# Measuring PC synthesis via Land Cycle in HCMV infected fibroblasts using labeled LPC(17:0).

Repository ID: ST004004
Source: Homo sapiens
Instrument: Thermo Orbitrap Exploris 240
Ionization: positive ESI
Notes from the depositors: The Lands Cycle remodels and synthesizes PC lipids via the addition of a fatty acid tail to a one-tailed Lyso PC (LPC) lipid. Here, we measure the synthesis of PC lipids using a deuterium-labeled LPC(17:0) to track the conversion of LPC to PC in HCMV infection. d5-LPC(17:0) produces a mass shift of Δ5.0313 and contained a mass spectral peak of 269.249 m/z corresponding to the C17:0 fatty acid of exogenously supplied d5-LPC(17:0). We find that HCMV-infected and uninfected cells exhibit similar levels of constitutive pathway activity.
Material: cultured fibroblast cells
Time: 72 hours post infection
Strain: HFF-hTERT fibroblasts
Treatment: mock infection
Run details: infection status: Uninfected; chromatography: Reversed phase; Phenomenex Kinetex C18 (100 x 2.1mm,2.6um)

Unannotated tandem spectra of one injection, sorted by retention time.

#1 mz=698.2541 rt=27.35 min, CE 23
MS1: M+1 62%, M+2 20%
strong (>30%): 103.1262 108.0938 116.9912 128.1698 203.8638 221.0847 319.1521 403.6845 511.3171

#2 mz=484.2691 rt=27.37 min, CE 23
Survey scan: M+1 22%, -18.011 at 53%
strong (>30%): 484.2745
medium (5-30%): 80.9287 112.9785 127.0457 152.1581 168.1271 202.0659 202.0893 228.9698 467.3587

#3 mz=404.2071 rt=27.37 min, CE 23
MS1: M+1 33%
strong (>30%): 99.0405 228.9614 228.9741 248.3091 395.2664

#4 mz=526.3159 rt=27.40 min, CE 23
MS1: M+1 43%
strong (>30%): 89.0600 96.0915 204.9061 228.9697 235.0183 327.2001 445.0235 463.5281

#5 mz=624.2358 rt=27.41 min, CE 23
strong (>30%): 103.9936 142.1893 228.9616 263.9765 271.2058 314.7182 319.7590 333.3007 454.5355 574.7022

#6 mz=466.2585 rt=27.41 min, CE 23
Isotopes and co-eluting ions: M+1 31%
strong (>30%): 78.8773 178.8809

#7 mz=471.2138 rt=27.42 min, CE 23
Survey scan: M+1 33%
strong (>30%): 471.2137
medium (5-30%): 405.3207
weak (<5%): 88.9784 219.1234 235.1647 248.0627 404.6655 422.8595 469.3570

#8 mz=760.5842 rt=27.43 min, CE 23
strong (>30%): 184.0732
medium (5-30%): 149.0448 225.0431 228.9650 239.0947 281.0514 282.0523 299.0612 300.0629 301.0603 355.0707 356.0721 357.0680 359.0285 361.0268 417.0338 429.0877 430.0884 431.0868 503.1077 504.1083 505.1049 760.5809
weak (<5%): 138.9921 167.0558 221.0847 274.0306 369.1257 415.0354 416.0366 611.5995 718.3992

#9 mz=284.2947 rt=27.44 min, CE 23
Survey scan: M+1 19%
strong (>30%): 284.2948

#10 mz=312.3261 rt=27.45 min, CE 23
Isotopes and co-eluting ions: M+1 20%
strong (>30%): 312.3259
weak (<5%): 69.0518 73.0276 92.8694 151.0456 196.7923 228.9673

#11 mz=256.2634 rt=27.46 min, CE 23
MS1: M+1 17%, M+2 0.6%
strong (>30%): 256.2632

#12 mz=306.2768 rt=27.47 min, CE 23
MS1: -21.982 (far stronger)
strong (>30%): 306.2762
medium (5-30%): 55.0722 151.1715 243.9216 245.2185

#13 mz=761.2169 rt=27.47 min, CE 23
strong (>30%): 184.0733
medium (5-30%): 282.0523 299.0622 300.0612 301.0594 357.0669 430.0883 431.0859 506.1051
weak (<5%): 127.1036 138.1439 149.0447 235.9565 356.0694 362.2525 410.0540 417.0414 504.1099 505.1065 737.4879

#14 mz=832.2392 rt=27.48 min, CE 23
strong (>30%): 355.0699
medium (5-30%): 149.0453 202.0893 221.0849 222.2251 228.9691 239.0958 268.8964 281.0516 299.0629 415.0369 429.0869 473.5578 503.1086 673.7123 688.2307 779.6087

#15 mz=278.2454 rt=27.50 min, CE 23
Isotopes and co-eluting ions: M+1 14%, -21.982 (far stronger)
strong (>30%): 149.0231 228.9688 278.2457
medium (5-30%): 77.0447 106.9824 145.0496 227.7793 262.7122

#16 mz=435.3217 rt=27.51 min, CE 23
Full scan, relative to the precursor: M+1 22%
strong (>30%): 79.9313 86.0634 120.0352 173.8792 190.1663 202.0893 228.9709 277.1625

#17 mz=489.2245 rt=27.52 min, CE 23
strong (>30%): 433.2500 489.2254
medium (5-30%): 377.1871
weak (<5%): 60.0852 103.8725 143.1390 196.0765 202.0892 228.9665 253.0850 299.1883 321.1262

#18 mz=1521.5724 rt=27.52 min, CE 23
strong (>30%): 221.6047 247.6337 268.2827 325.1888 511.0165 565.0553 843.2049 852.3474 915.7311 926.7937 1237.5896 1245.0695

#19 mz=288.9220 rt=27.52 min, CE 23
strong (>30%): 165.0847

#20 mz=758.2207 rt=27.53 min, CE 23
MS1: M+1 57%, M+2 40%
strong (>30%): 281.0510 299.0614 355.0700 359.0288 415.0363 429.0887 503.1071
medium (5-30%): 80.9479 88.9780 149.0451 167.0554 184.0737 202.0893 221.0847 225.0433 239.0953 262.3177 295.1024 341.0185
weak (<5%): 201.2250 207.0765 223.8911 278.1219 411.8698 504.1048 559.2683 588.4071

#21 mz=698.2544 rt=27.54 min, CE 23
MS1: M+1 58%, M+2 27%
strong (>30%): 75.0167 85.0857 86.9485 104.1369 152.9628

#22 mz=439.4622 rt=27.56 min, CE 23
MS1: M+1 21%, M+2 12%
strong (>30%): 75.0983 193.1491 197.9645 228.9651 273.1259 413.3842

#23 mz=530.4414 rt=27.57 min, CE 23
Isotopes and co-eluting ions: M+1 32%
strong (>30%): 59.0485 62.9940 94.1298 220.1965 272.1434 347.8040

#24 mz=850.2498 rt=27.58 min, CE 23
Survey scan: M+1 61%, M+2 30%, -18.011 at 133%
strong (>30%): 107.9670 355.0710 371.1023 429.0876 446.9965

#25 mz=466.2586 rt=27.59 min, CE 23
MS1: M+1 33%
strong (>30%): 77.0577 123.9451 202.0894 383.4070

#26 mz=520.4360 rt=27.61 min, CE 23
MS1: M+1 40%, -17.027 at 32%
strong (>30%): 84.9541 86.0000 88.9781 89.1036 132.1514 170.9662 175.8378 181.7913 184.1734 201.1620 209.0967 216.8300 228.9604 228.9724 229.2303 302.2515 453.1808 458.9425

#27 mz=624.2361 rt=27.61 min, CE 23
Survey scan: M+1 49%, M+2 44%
strong (>30%): 66.6857 83.3505 83.7203 85.2898 87.8999 131.3079 142.8460

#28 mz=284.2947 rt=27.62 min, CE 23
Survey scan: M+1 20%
strong (>30%): 284.2943

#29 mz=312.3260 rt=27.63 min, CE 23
strong (>30%): 312.3258
medium (5-30%): 198.1354
weak (<5%): 103.0138 150.9430 185.9032 274.8592

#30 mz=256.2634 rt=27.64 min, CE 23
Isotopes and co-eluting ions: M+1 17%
strong (>30%): 256.2631

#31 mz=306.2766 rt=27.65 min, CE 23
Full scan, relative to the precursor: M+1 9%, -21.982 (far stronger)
strong (>30%): 306.2764
medium (5-30%): 68.2504 84.7350 99.7174 131.2620 134.3430 202.0894 300.5572

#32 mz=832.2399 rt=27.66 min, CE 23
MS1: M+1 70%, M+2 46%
strong (>30%): 355.0699
medium (5-30%): 189.0610 203.8918 221.0850 225.0439 228.9615 239.0944 281.0499 299.0623 359.0286 396.8373 415.0384 429.0890 503.1096 630.9399

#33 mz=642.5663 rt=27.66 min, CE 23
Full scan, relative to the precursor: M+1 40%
strong (>30%): 94.9009 115.0656 191.1063 202.0893 475.2479 483.1414

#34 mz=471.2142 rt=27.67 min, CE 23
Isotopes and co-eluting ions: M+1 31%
strong (>30%): 471.2143
medium (5-30%): 202.0778 228.9657 405.3219
weak (<5%): 56.9911 212.0096 213.2296 281.0497 383.2629 390.1237

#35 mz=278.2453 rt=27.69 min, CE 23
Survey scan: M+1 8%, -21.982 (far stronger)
strong (>30%): 202.0778 228.9636 278.2454
medium (5-30%): 100.8995 132.1682 203.0820 208.9648 254.0814 265.1447

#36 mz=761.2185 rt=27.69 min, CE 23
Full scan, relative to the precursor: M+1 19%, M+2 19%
strong (>30%): 184.0734
medium (5-30%): 185.0778 202.0776 299.0627 300.0633 301.0593 357.0692 430.0896 431.0860 432.0893 506.1075
weak (<5%): 88.9782 97.1266 112.9268 159.8806 228.9664 240.0979 282.0523 283.0487 462.0564 479.2859 505.1066

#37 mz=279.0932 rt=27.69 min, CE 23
strong (>30%): 279.0932
medium (5-30%): 149.0234 202.0776
weak (<5%): 52.0738 129.9896

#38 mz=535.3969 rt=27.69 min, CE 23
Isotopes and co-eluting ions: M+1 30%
strong (>30%): 535.3970
medium (5-30%): 202.0775 209.1177
weak (<5%): 61.9254 91.0401 102.0973 255.7227

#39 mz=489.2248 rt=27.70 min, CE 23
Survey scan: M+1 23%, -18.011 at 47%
strong (>30%): 489.2253
medium (5-30%): 202.0778 377.1868 433.2505
weak (<5%): 58.0244 95.9767 167.0855 228.9699 252.1110 326.3846 337.0592

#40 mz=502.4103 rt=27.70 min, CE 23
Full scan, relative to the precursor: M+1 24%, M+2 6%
strong (>30%): 202.0777 299.0626 415.0376
medium (5-30%): 82.9364 167.0558 228.9686 232.7734 280.2646 281.0515 401.1898 484.8168
